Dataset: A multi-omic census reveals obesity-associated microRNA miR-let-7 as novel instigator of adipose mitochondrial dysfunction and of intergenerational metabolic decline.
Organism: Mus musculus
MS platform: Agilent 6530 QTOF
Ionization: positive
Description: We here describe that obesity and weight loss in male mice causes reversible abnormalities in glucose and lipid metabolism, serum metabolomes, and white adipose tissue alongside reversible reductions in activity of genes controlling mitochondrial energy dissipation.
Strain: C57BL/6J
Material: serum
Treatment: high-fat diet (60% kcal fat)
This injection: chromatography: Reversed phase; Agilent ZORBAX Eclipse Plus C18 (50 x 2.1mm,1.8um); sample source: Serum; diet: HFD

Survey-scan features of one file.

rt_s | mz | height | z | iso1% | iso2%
126 | 188.048 | 9.2e2 | - | - | -
126 | 147.109 | 8.9e2 | - | - | -
126 | 241.027 | 2.0e3 | - | - | -
126 | 322.051 | 7.6e2 | - | - | -
126 | 289.068 | 1.9e3 | - | - | -
126 | 200.001 | 1.7e3 | - | - | -
126 | 59.056 | 1.1e3 | - | - | -
127 | 224.128 | 8.1e2 | - | - | -
127 | 152.057 | 3.8e3 | - | - | -
127 | 191.024 | 1.2e3 | - | - | -
127 | 184.984 | 7.7e2 | - | - | -
127 | 306.080 | 2.3e3 | - | - | -
127 | 204.123 | 1.2e3 | - | - | -
127 | 223.990 | 9.3e2 | - | - | -
128 | 116.071 | 1.0e3 | - | - | -
128 | 101.076 | 7.0e2 | - | - | -
128 | 443.128 | 1.8e3 | 1 | 33 | -
128 | 311.049 | 6.9e2 | - | - | -
128 | 243.095 | 3.5e3 | - | - | -
128 | 292.072 | 3.1e3 | - | - | -
128 | 313.047 | 8.9e2 | - | - | -
129 | 575.127 | 9.2e2 | - | - | -
129 | 215.139 | 7.1e2 | - | - | -
129 | 408.149 | 2.9e3 | 1 | 26 | -
129 | 537.167 | 8.4e2 | - | - | -
130 | 159.021 | 1.4e3 | - | - | -
130 | 130.045 | 1.1e3 | - | - | -
130 | 180.992 | 9.4e2 | - | - | -
130 | 140.960 | 7.6e2 | - | - | -
130 | 207.985 | 7.2e2 | - | - | -
130 | 404.129 | 2.1e3 | - | - | -
130 | 183.990 | 9.1e2 | - | - | -
130 | 154.968 | 1.3e3 | - | - | -
130 | 234.135 | 8.5e2 | - | - | -
130 | 183.983 | 7.6e2 | - | - | -
131 | 174.953 | 1.1e3 | - | - | -
131 | 195.995 | 1.1e3 | - | - | -
131 | 146.074 | 7.6e2 | - | - | -
131 | 139.965 | 8.5e2 | - | - | -
131 | 146.070 | 8.4e2 | - | - | -
131 | 128.069 | 8.1e2 | - | - | -
131 | 263.076 | 7.5e2 | - | - | -
131 | 109.075 | 7.0e2 | - | - | -
132 | 316.130 | 8.4e2 | - | - | -
132 | 164.075 | 3.8e3 | 1 | 11 | -
132 | 110.016 | 1.4e3 | - | - | -
132 | 90.977 | 9.2e2 | - | - | -
132 | 152.024 | 8.9e2 | - | - | -
132 | 130.970 | 7.4e2 | - | - | -
133 | 326.085 | 1.3e3 | - | - | -
133 | 224.130 | 1.1e3 | - | - | -
133 | 108.961 | 6.9e2 | - | - | -
133 | 184.988 | 7.1e2 | - | - | -
133 | 144.061 | 1.1e3 | - | - | -
133 | 194.116 | 1.0e3 | - | - | -
133 | 189.010 | 7.6e2 | - | - | -
134 | 441.297 | 7.4e2 | - | - | -
134 | 149.019 | 2.6e3 | - | - | -
134 | 216.045 | 1.5e3 | - | - | -
134 | 127.038 | 1.4e3 | - | - | -
134 | 188.051 | 1.1e3 | - | - | -
134 | 233.055 | 8.0e2 | - | - | -
134 | 156.045 | 1.4e3 | - | - | -
134 | 142.958 | 1.0e3 | - | - | -
134 | 69.034 | 8.7e2 | - | - | -
135 | 103.039 | 1.2e3 | - | - | -
135 | 181.988 | 1.0e3 | - | - | -
135 | 241.026 | 9.0e2 | - | - | -
135 | 295.156 | 8.6e2 | - | - | -
135 | 168.063 | 7.8e2 | - | - | -
135 | 139.966 | 9.7e2 | - | - | -
135 | 149.988 | 7.1e2 | - | - | -
135 | 159.065 | 1.1e3 | - | - | -
135 | 90.508 | 9.5e2 | - | - | -
135 | 223.080 | 7.3e2 | - | - | -
136 | 174.957 | 8.4e2 | - | - | -
136 | 240.121 | 1.7e3 | - | - | -
136 | 85.029 | 1.2e3 | - | - | -
136 | 151.038 | 1.0e3 | - | - | -
136 | 140.963 | 8.2e2 | - | - | -
137 | 110.015 | 1.8e3 | - | - | -
137 | 146.073 | 8.5e2 | - | - | -
137 | 147.107 | 7.0e2 | - | - | -
137 | 132.193 | 7.1e2 | - | - | -
137 | 260.149 | 1.2e3 | - | - | -
137 | 133.927 | 7.0e2 | - | - | -
138 | 186.072 | 8.2e2 | - | - | -
138 | 156.047 | 1.3e3 | - | - | -
138 | 82.024 | 9.9e2 | - | - | -
138 | 96.961 | 8.0e2 | - | - | -
138 | 117.090 | 1.1e3 | - | - | -
138 | 153.063 | 7.5e2 | - | - | -
139 | 157.084 | 2.3e3 | - | - | -
139 | 135.101 | 2.7e3 | - | - | -
139 | 223.990 | 1.3e3 | - | - | -
139 | 139.963 | 1.1e3 | - | - | -
140 | 370.158 | 3.7e3 | 1 | 21 | -
140 | 243.134 | 2.4e3 | - | - | -
140 | 224.128 | 1.2e3 | - | - | -
140 | 207.983 | 7.3e2 | - | - | -
